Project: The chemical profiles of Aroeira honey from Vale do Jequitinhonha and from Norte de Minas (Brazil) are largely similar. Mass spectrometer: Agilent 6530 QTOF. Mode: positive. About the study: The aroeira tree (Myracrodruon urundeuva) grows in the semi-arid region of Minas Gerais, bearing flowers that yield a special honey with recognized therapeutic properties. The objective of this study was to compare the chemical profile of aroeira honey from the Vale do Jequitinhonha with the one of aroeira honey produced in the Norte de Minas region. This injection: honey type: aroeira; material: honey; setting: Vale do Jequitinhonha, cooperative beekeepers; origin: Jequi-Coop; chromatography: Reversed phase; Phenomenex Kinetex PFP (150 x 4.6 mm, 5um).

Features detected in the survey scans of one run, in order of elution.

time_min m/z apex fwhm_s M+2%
11.65 193.118 9.6e2 5 -
11.66 297.111 2.0e3 3 -
11.66 133.099 1.8e3 8 -
11.66 150.125 1.2e3 13 -
11.66 311.106 1.1e3 7 -
11.67 337.118 3.2e3 6 -
11.67 158.059 1.8e3 5 -
11.67 209.112 1.5e3 7 -
11.67 195.092 2.4e3 8 -
11.67 348.087 1.5e3 6 -
11.67 265.024 1.4e3 25 -
11.67 353.299 1.4e3 5 -
11.67 281.097 1.3e3 5 -
11.67 151.110 1.3e3 8 -
11.67 412.173 1.2e3 3 -
11.68 315.109 1.4e3 7 -
11.68 119.086 1.4e3 9 -
11.68 124.110 1.3e3 3 -
11.68 217.105 1.1e3 8 -
11.68 532.297 1.0e3 5 -
11.68 224.130 9.9e2 5 -
11.68 353.156 9.9e2 5 -
11.69 537.252 3.2e3 5 -
11.69 217.080 1.6e3 6 -
11.69 181.054 1.4e3 4 -
11.69 265.109 1.3e3 3 -
11.69 137.096 1.2e3 7 -
11.69 287.148 1.1e3 6 -
11.69 395.160 1.0e3 4 -
11.70 243.119 2.8e3 6 -
11.70 261.103 2.8e3 4 -
11.70 100.932 1.5e3 39 -
11.70 406.722 1.2e3 5 -
11.71 318.124 2.3e3 4 -
11.71 286.142 1.5e3 4 -
11.71 373.179 1.4e3 6 -
11.71 280.150 1.2e3 4 -
11.71 126.967 1.1e3 13 -
11.71 349.092 1.0e3 5 -
11.72 277.133 2.9e3 5 -
11.72 108.080 2.7e3 48 -
11.72 450.211 1.8e3 10 -
11.72 414.199 1.5e3 3 -
11.72 432.189 1.2e3 6 -
11.72 133.050 1.1e3 5 -
11.72 446.796 1.1e3 26 -
11.72 162.112 1.0e3 4 -
11.73 406.217 3.8e3 4 -
11.73 308.088 1.6e3 10 -
11.73 281.102 1.3e3 4 -
11.73 312.124 1.1e3 4 -
11.73 225.109 9.9e2 5 -
11.73 331.171 1.7e3 15 -
11.73 116.974 1.3e3 5 -
11.73 319.116 1.0e3 4 -
11.74 455.182 2.5e3 15 -
11.74 410.149 1.8e3 4 -
11.74 134.893 1.0e3 16 -
11.74 377.179 9.9e2 5 -
11.75 325.271 1.4e3 20 -
11.75 217.100 1.1e3 3 -
11.76 121.028 4.1e3 5 -
11.76 261.044 2.0e3 5 -
11.76 273.176 1.8e3 16 -
11.76 194.118 1.3e3 18 -
11.76 273.222 1.2e3 6 -
11.76 215.127 1.2e3 3 -
11.76 136.075 1.2e3 14 -
11.76 165.090 1.0e3 8 -
11.77 158.060 2.0e3 8 -
11.77 279.159 1.8e3 26 -
11.77 167.034 1.6e3 13 -
11.77 579.293 1.4e3 5 -
11.77 355.172 1.0e3 6 -
11.77 411.155 1.0e3 4 -
11.78 142.121 1.5e3 9 -
11.78 150.126 1.4e3 19 -
11.78 163.073 1.2e3 12 -
11.78 346.153 9.9e2 2 -
11.78 172.204 9.6e2 4 -
11.78 128.143 9.2e2 30 -
11.78 232.133 2.7e3 63 -
11.78 379.279 1.5e3 7 -
11.78 179.068 1.3e3 17 -
11.78 123.118 1.1e3 10 -
11.78 336.107 9.6e2 14 -
11.79 307.111 1.6e3 9 -
11.79 311.110 1.4e3 7 -
11.79 295.163 1.2e3 6 -
11.79 384.192 1.1e3 16 -
11.79 120.044 1.1e3 8 -
11.79 292.197 9.9e2 8 -
11.80 297.240 3.6e3 15 -
11.80 393.297 3.1e3 47 -
11.80 107.048 2.5e3 5 -
11.80 194.973 2.5e3 4 -
11.80 175.022 2.4e3 4 -
11.80 453.175 2.0e3 4 -
11.80 194.993 1.8e3 3 -
11.80 371.065 1.5e3 4 -
11.80 685.362 1.2e3 3 -
11.80 151.110 1.2e3 8 -
11.80 386.110 1.1e3 3 -
11.80 339.134 1.0e3 12 -
11.80 362.099 1.0e3 5 -
11.80 311.137 9.8e2 7 -
11.80 151.030 9.5e2 5 -
11.80 167.069 9.3e2 7 -
11.81 495.096 3.9e3 3 -
11.81 363.120 3.9e3 4 53
11.81 309.130 3.6e3 4 -
11.81 321.124 2.9e3 6 -
11.81 379.106 2.9e3 4 -
11.81 232.028 2.5e3 4 -
11.81 359.020 2.1e3 3 -
11.81 221.029 2.1e3 4 -
11.81 368.097 2.0e3 4 -
11.81 248.959 1.6e3 3 -
11.81 312.120 1.3e3 4 -
11.81 325.117 1.2e3 5 -
11.81 161.094 1.2e3 15 -
11.81 236.055 1.1e3 2 -
11.82 136.046 3.8e3 6 -
11.82 237.109 2.5e3 5 -
11.82 943.993 2.3e3 8 -
11.82 288.978 2.1e3 4 -
11.82 235.060 2.0e3 4 -
11.82 263.240 1.6e3 4 -
11.82 111.087 1.4e3 12 -
11.82 123.114 1.3e3 17 -
11.82 197.114 1.2e3 6 -
11.82 207.030 1.1e3 23 -
11.82 250.087 1.0e3 4 -
11.82 251.128 9.9e2 7 -
11.82 287.150 9.5e2 5 -
11.82 369.148 9.4e2 3 -
11.83 111.043 3.8e3 5 -
11.83 262.237 3.2e3 4 -
11.83 289.100 3.1e3 4 -
11.83 313.176 1.7e3 7 -
11.83 348.125 1.6e3 8 -
11.83 210.146 1.5e3 4 -
11.83 270.116 1.5e3 8 -
11.83 299.057 1.4e3 4 -
11.83 295.168 1.4e3 6 -
11.83 361.219 1.2e3 13 -
11.83 204.980 1.2e3 9 -
11.83 316.155 1.2e3 4 -
11.83 239.089 1.1e3 4 -
11.83 108.055 1.1e3 3 -
11.83 279.119 9.5e2 8 -
11.84 191.105 4.0e3 5 -
11.84 153.127 2.6e3 4 -
11.84 315.108 1.9e3 5 -
11.84 253.101 1.6e3 8 -
11.84 354.175 1.4e3 6 -
11.84 291.195 3.4e3 9 -
11.84 181.122 2.5e3 6 -
11.84 163.112 2.1e3 5 -
11.84 149.094 1.5e3 9 -
11.84 317.115 1.4e3 6 -
11.84 193.157 1.1e3 16 -
11.84 305.158 1.1e3 6 -
11.84 216.979 9.5e2 4 -
11.85 243.156 2.2e3 10 -
11.85 317.121 1.6e3 16 -
11.85 198.147 1.1e3 5 -
11.85 425.171 9.6e2 3 -
11.85 217.108 9.5e2 5 -
11.85 281.041 9.4e2 4 -
11.85 281.097 9.3e2 8 -
11.86 316.118 2.8e3 5 -
11.86 133.926 2.0e3 6 -
11.86 243.154 2.0e3 10 -
11.86 179.105 1.1e3 13 -
11.86 204.887 9.7e2 10 -
11.86 149.113 9.3e2 3 -
11.87 123.098 3.9e3 77 -
11.87 211.088 2.9e3 4 -
11.87 264.100 2.4e3 6 -
11.87 428.227 2.3e3 5 -
11.87 154.062 1.5e3 4 -
11.87 198.125 1.3e3 5 -
11.87 263.121 1.3e3 4 -
11.87 145.101 1.0e3 5 -
11.87 282.114 1.0e3 3 -
11.88 136.111 1.8e3 18 -
11.88 136.021 1.4e3 9 -
11.88 425.213 1.3e3 12 -
11.88 455.191 1.2e3 4 -
11.88 454.199 1.1e3 6 -
11.88 170.994 1.1e3 7 -
11.88 243.119 9.2e2 7 -
11.89 581.278 2.4e3 5 -
11.89 348.123 2.0e3 11 -
11.89 270.148 1.9e3 4 -
11.89 275.120 1.3e3 11 -
11.89 265.020 1.3e3 20 -
11.89 143.060 1.1e3 18 -
11.89 126.965 9.6e2 15 -
